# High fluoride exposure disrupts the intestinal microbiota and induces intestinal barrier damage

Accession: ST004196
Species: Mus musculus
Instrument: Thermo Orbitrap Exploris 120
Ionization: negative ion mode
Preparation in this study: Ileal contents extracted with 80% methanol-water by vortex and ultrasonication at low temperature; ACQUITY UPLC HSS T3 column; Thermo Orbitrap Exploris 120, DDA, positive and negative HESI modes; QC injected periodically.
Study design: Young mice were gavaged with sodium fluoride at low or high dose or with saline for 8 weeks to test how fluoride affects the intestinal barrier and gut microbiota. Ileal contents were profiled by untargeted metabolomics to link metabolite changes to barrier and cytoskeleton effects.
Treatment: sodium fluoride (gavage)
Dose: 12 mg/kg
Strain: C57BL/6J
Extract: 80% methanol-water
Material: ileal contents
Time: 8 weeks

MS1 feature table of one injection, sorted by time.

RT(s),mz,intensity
299,109.324,4.8e5
299,329.233,4.4e5
299,217.853,2.1e6
299,591.134,2.0e6
299,632.300,1.2e6
299,885.501,6.9e5
299,505.189,5.4e5
299,512.274,5.1e5
299,218.852,4.9e5
299,279.766,4.8e5
299,302.598,4.3e5
299,467.264,6.3e5
300,478.262,1.1e6
300,596.322,8.7e5
300,214.859,7.4e5
300,495.332,6.1e5
300,763.425,5.6e5
300,552.332,2.3e6
300,921.483,6.8e5
300,652.257,5.2e5
300,467.299,4.8e5
300,444.278,4.1e5
300,548.231,1.2e6
300,879.635,9.3e5
300,385.237,7.4e5
300,313.238,7.4e5
300,316.632,6.4e5
300,298.116,5.3e5
300,441.240,4.5e5
301,260.108,6.2e5
301,431.243,4.1e5
301,501.321,2.1e6
301,305.124,1.1e6
301,533.347,1.1e6
301,456.241,6.6e5
301,352.261,5.3e5
301,856.593,4.2e5
301,895.628,1.8e6
301,505.316,1.6e6
301,362.290,1.2e6
301,724.572,5.8e5
301,387.187,4.7e5
301,279.614,4.6e5
301,295.608,2.1e6
301,449.139,7.9e5
301,385.191,7.7e5
301,557.300,5.2e5
301,487.341,4.8e5
302,471.310,1.8e6
302,556.339,1.6e6
302,317.640,6.7e5
302,481.299,6.2e5
302,526.321,5.6e5
302,462.321,5.2e5
302,583.359,4.8e5
302,666.294,4.1e5
302,475.267,1.4e6
302,517.316,9.1e5
302,633.399,8.3e5
302,480.242,7.2e5
302,417.103,4.9e5
302,459.295,4.4e5
302,757.500,4.3e5
302,891.472,4.0e5
302,297.614,1.3e6
302,294.601,7.3e5
302,404.247,7.0e5
302,479.337,4.6e5
303,401.163,1.2e6
303,365.232,4.3e5
303,399.322,4.2e5
303,555.211,1.1e6
303,473.274,7.8e5
303,936.556,6.5e5
303,453.251,4.5e5
303,946.638,4.3e5
303,419.316,4.3e5
303,453.231,4.2e5
303,407.325,1.2e6
303,90.619,7.5e5
303,599.231,7.0e5
303,702.279,5.0e5
303,106.960,4.8e5
304,590.324,2.4e6
304,538.352,1.4e6
304,907.592,1.3e6
304,574.293,1.1e6
304,652.279,6.6e5
304,754.198,6.0e5
304,72.698,5.9e5
304,960.618,5.6e5
304,700.277,4.7e5
304,944.623,9.9e5
304,493.316,6.4e5
304,622.334,6.2e5
304,531.331,5.9e5
304,617.343,5.8e5
304,305.175,4.5e5
304,407.243,4.3e5
304,797.555,3.6e6
304,389.269,2.1e6
304,851.542,1.6e6
304,485.326,9.7e5
304,937.568,8.7e5
304,425.245,8.3e5
304,818.575,9.4e5
304,90.619,9.2e5
304,853.542,7.7e5
304,453.317,7.5e5
304,489.321,5.9e5
304,608.132,5.1e5
304,90.731,4.9e5
305,434.311,7.4e5
305,80.170,6.3e5
305,448.215,5.2e5
305,942.607,4.9e5
305,546.318,1.5e6
305,868.593,1.2e6
305,305.626,4.5e5
305,431.173,4.2e5
305,387.253,1.9e6
305,530.286,1.5e6
305,279.766,1.2e6
305,277.770,1.1e6
305,487.178,7.6e5
305,501.761,7.2e5
305,505.189,6.0e5
305,489.194,5.4e5
305,241.793,4.8e5
305,938.573,4.4e5
305,347.198,4.0e5
306,703.512,2.2e6
306,843.619,1.8e6
306,411.168,1.6e6
306,80.170,1.5e6
306,749.578,1.4e6
306,398.199,1.1e6
306,423.274,7.9e5
306,80.282,6.7e5
306,649.464,6.5e5
306,704.903,5.0e5
306,775.513,4.7e5
306,129.019,4.5e5
306,463.163,4.1e5
306,402.231,4.0e5
306,513.088,3.4e6
306,719.508,1.2e6
306,438.102,7.7e5
306,78.310,6.3e5
306,729.407,6.1e5
306,376.233,5.9e5
306,539.267,4.0e5
306,381.225,2.0e6
306,453.738,1.6e6
306,474.079,1.4e6
306,432.137,1.3e6
306,499.200,8.6e5
306,359.225,7.8e5
306,743.506,7.7e5
306,917.474,6.4e5
306,283.067,5.1e5
306,478.073,4.7e5
306,281.764,4.5e5
306,547.197,4.4e5
306,359.243,4.3e5
306,510.289,4.0e5
306,461.168,1.3e6
306,312.225,8.4e5
306,396.159,6.0e5
306,434.134,5.0e5
306,293.212,4.8e5
306,374.200,4.0e5
307,480.278,2.8e6
307,879.596,8.5e5
307,785.555,7.2e5
307,459.333,6.3e5
307,503.300,5.2e5
307,181.071,4.4e5
307,517.316,1.3e6
307,419.315,6.3e5
307,471.310,1.6e6
307,624.224,5.6e5
308,465.322,2.8e6
308,493.316,9.2e5
308,565.248,8.6e5
308,447.311,8.9e5
308,88.842,6.3e5
308,857.604,6.0e5
308,547.235,4.7e5
308,427.261,3.2e6
308,492.762,1.9e6
308,509.221,1.4e6
308,539.214,9.8e5
308,591.135,7.8e5
308,696.906,4.2e5
308,87.065,4.2e5
308,412.252,4.1e5
309,459.272,1.5e6
309,813.591,6.9e5
309,829.582,5.4e5
